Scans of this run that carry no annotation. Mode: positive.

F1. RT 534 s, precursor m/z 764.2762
|ProductMz|Height|
|:---|:---|
|101.0338|9|
|102.0894|16|
|186.9709|7|
|409.2583|8|
|438.2794|8|
|525.3491|10|
|554.3648|7|
|612.4106|7|
|685.4374|100|
|686.4437|36|
|753.0156|8|
|753.2706|16|
|753.5220|8|
|764.2748|89|

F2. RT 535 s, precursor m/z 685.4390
|ProductMz|Height|
|:---|:---|
|685.4384|100|

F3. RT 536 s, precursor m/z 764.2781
|ProductMz|Height|
|:---|:---|
|101.0329|8|
|102.0904|17|
|496.3255|10|
|525.3510|8|
|583.3863|8|
|612.4155|8|
|641.4376|7|
|685.4366|94|
|686.4468|29|
|738.7658|8|
|753.0218|14|
|753.2708|15|
|753.5235|10|
|764.2755|100|

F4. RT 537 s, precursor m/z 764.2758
|ProductMz|Height|
|:---|:---|
|102.0924|8|
|415.9344|10|
|438.2849|10|
|467.3089|10|
|583.3888|10|
|612.9138|10|
|641.4363|10|
|685.4399|88|
|686.4424|42|
|687.4436|9|
|753.0244|10|
|753.2727|22|
|753.5254|12|
|764.2762|100|

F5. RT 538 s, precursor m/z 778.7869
|ProductMz|Height|
|:---|:---|
|738.5106|59|
|738.7586|92|
|739.0118|85|
|739.2617|54|
|739.5137|22|
|764.2825|12|
|767.5262|16|
|775.0262|33|
|775.2824|60|
|775.5361|70|
|775.7842|40|
|776.0333|26|
|776.2825|12|
|778.7870|100|

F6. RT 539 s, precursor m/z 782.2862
|ProductMz|Height|
|:---|:---|
|738.5059|65|
|738.7592|100|
|739.0070|79|
|739.2609|46|
|739.5073|30|
|764.5214|33|
|767.7805|43|
|768.0272|67|
|768.2795|37|
|778.5391|42|
|778.7845|77|
|779.0356|74|
|779.2883|56|
|782.2905|75|

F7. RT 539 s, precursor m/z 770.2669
|ProductMz|Height|
|:---|:---|
|685.4382|29|
|686.4402|15|
|753.0170|20|
|753.2679|28|
|753.5200|25|
|753.7694|20|
|754.0234|11|
|767.2737|6|
|767.5287|53|
|767.7798|100|
|768.0308|86|
|768.2812|54|
|768.5317|31|

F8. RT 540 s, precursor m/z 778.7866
|ProductMz|Height|
|:---|:---|
|738.5049|56|
|738.7573|100|
|739.0063|87|
|739.2625|47|
|739.5138|17|
|753.2778|14|
|764.2735|24|
|764.5255|28|
|775.0288|26|
|775.2859|71|
|775.5341|79|
|775.7875|40|
|776.0362|30|
|778.7849|98|

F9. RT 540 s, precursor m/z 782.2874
|ProductMz|Height|
|:---|:---|
|738.5062|66|
|738.7592|100|
|739.0110|67|
|739.2614|53|
|739.5127|26|
|767.5315|33|
|767.7806|61|
|768.0314|37|
|778.5363|45|
|778.7852|92|
|779.0333|94|
|779.2885|74|
|779.5386|32|
|782.2920|74|

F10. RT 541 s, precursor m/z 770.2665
|ProductMz|Height|
|:---|:---|
|685.4378|33|
|686.4398|18|
|753.0189|28|
|753.2686|45|
|753.5209|37|
|753.7674|25|
|754.0240|12|
|754.2757|6|
|767.2756|6|
|767.5276|62|
|767.7808|100|
|768.0302|95|
|768.2805|71|
|768.5339|33|

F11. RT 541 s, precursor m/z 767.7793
|ProductMz|Height|
|:---|:---|
|685.4365|42|
|686.4411|15|
|753.0175|24|
|753.2698|46|
|753.5196|32|
|753.7680|24|
|754.0229|9|
|764.0303|6|
|764.2756|28|
|764.5288|34|
|764.7764|23|
|765.0305|11|
|765.5222|5|
|767.7806|100|

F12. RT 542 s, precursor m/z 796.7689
|ProductMz|Height|
|:---|:---|
|738.5083|9|
|753.0192|60|
|753.2713|100|
|753.5217|100|
|753.7731|72|
|754.0221|32|
|754.2707|15|
|754.5243|10|
|778.7842|15|
|779.0413|13|
|779.2814|15|
|793.2979|13|
|793.5500|13|
|793.7988|9|

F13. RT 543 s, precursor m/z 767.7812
|ProductMz|Height|
|:---|:---|
|685.4392|34|
|686.4448|13|
|753.0204|20|
|753.2706|35|
|753.5204|41|
|753.7722|19|
|754.0214|11|
|764.0264|9|
|764.2792|21|
|764.5280|34|
|764.7738|16|
|765.0315|12|
|765.5292|6|
|767.7803|100|

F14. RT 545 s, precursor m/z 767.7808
|ProductMz|Height|
|:---|:---|
|685.4382|35|
|686.4412|20|
|753.0178|26|
|753.2687|44|
|753.5205|38|
|753.7675|22|
|754.0215|10|
|764.0296|9|
|764.2750|31|
|764.5281|28|
|764.7764|22|
|765.0299|14|
|765.2803|8|
|767.7812|100|

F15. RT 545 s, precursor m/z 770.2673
|ProductMz|Height|
|:---|:---|
|685.4377|26|
|686.4398|15|
|738.7599|5|
|753.0182|33|
|753.2703|44|
|753.5214|37|
|753.7687|26|
|754.0175|12|
|754.2708|6|
|767.5291|61|
|767.7797|100|
|768.0310|95|
|768.2829|63|
|768.5338|30|

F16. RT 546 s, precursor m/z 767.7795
|ProductMz|Height|
|:---|:---|
|685.4365|33|
|686.4413|17|
|753.0168|25|
|753.2687|49|
|753.5200|36|
|753.7705|28|
|754.0199|8|
|764.0276|11|
|764.2770|25|
|764.5261|32|
|764.7808|27|
|765.0255|12|
|765.5189|5|
|767.7792|100|

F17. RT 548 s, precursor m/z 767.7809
|ProductMz|Height|
|:---|:---|
|685.4390|29|
|686.4427|11|
|738.7587|5|
|753.0198|32|
|753.2714|35|
|753.5222|33|
|753.7746|20|
|754.0242|12|
|764.0239|5|
|764.2772|23|
|764.5258|28|
|764.7772|20|
|765.0253|9|
|767.7790|100|

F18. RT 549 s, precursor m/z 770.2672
|ProductMz|Height|
|:---|:---|
|685.4374|21|
|686.4437|12|
|753.0179|24|
|753.2661|35|
|753.5196|37|
|753.7699|26|
|754.0217|12|
|754.2746|6|
|767.2758|7|
|767.5285|59|
|767.7808|100|
|768.0287|83|
|768.2813|60|
|768.5338|27|

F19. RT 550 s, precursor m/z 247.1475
|ProductMz|Height|
|:---|:---|
|80.9060|4|
|107.0242|11|
|124.0530|100|
|125.0560|4|
|148.0569|14|
|149.0558|4|
|165.0850|9|
|184.8637|6|

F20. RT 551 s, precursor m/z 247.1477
|ProductMz|Height|
|:---|:---|
|107.0235|9|
|124.0536|100|
|148.0574|23|
|165.0863|10|

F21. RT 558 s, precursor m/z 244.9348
|ProductMz|Height|
|:---|:---|
|80.9067|20|
|82.9029|4|
|104.9564|7|
|107.0240|14|
|124.0531|100|
|148.0569|25|
|165.0858|6|
|184.8651|8|

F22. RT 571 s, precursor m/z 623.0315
|ProductMz|Height|
|:---|:---|
|289.9290|7|
|331.9407|11|
|351.9496|10|
|393.9617|22|
|413.9705|14|
|415.9653|13|
|455.9812|18|
|457.9803|7|
|475.9899|19|
|477.9842|40|
|540.0030|100|
|541.0063|12|
|558.0143|31|
|623.0314|92|

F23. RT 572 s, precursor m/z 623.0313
|ProductMz|Height|
|:---|:---|
|289.9272|7|
|331.9418|15|
|351.9500|8|
|393.9636|23|
|413.9695|15|
|415.9654|13|
|455.9807|21|
|457.9778|7|
|475.9877|28|
|477.9835|39|
|540.0025|100|
|541.0065|12|
|558.0147|33|
|623.0312|97|

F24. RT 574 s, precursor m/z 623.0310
|ProductMz|Height|
|:---|:---|
|289.9278|9|
|331.9413|12|
|351.9488|9|
|393.9618|26|
|413.9692|17|
|415.9651|13|
|455.9807|21|
|457.9766|8|
|475.9874|23|
|477.9843|41|
|540.0033|100|
|541.0060|9|
|558.0150|35|
|623.0313|85|

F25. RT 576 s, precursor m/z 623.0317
|ProductMz|Height|
|:---|:---|
|269.9183|8|
|289.9276|8|
|331.9418|12|
|351.9489|10|
|393.9628|26|
|413.9701|16|
|415.9635|15|
|455.9813|23|
|475.9887|25|
|477.9840|44|
|540.0026|100|
|541.0037|11|
|558.0150|34|
|623.0309|95|

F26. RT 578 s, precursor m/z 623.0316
|ProductMz|Height|
|:---|:---|
|289.9262|6|
|331.9413|14|
|351.9496|10|
|393.9623|20|
|413.9672|18|
|415.9651|15|
|455.9815|24|
|457.9780|7|
|475.9893|25|
|477.9842|44|
|540.0031|100|
|541.0077|10|
|558.0145|37|
|623.0314|94|

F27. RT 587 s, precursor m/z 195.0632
|ProductMz|Height|
|:---|:---|
|70.9138|20|
|72.8935|33|
|90.9073|12|
|110.0351|14|
|111.9483|10|
|114.9124|13|
|132.9256|100|
|138.0345|42|
|142.9225|26|
|148.9426|8|
|150.9391|89|
|155.9448|10|
|168.9511|11|
|195.0632|12|

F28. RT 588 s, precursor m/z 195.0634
|ProductMz|Height|
|:---|:---|
|70.9141|19|
|72.8938|34|
|90.9078|12|
|110.0351|17|
|111.9491|8|
|114.9124|12|
|130.9299|9|
|132.9258|100|
|138.0345|55|
|142.9227|24|
|150.9388|89|
|155.9445|12|
|168.9515|10|
|195.0626|11|

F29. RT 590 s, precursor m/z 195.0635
|ProductMz|Height|
|:---|:---|
|70.9140|19|
|72.8934|40|
|90.9084|14|
|110.0353|20|
|111.9487|11|
|114.9131|12|
|123.0081|13|
|132.9258|100|
|138.0345|59|
|142.9227|27|
|150.9389|94|
|155.9451|10|
|168.9519|15|
|195.0633|18|

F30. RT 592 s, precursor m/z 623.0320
|ProductMz|Height|
|:---|:---|
|289.9272|9|
|331.9417|16|
|351.9482|11|
|393.9624|28|
|413.9683|16|
|415.9641|15|
|455.9813|22|
|457.9783|7|
|475.9886|25|
|477.9844|38|
|540.0035|100|
|541.0075|10|
|558.0148|35|
|623.0321|82|

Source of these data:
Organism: Paenibacillus
Mass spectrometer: impact HD
Preparation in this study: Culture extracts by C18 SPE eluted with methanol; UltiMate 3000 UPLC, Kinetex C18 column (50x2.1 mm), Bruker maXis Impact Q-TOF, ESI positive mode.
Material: bacterial culture extract
Treatment: coffee extract
Medium: BHI
Time: 96 h
Study: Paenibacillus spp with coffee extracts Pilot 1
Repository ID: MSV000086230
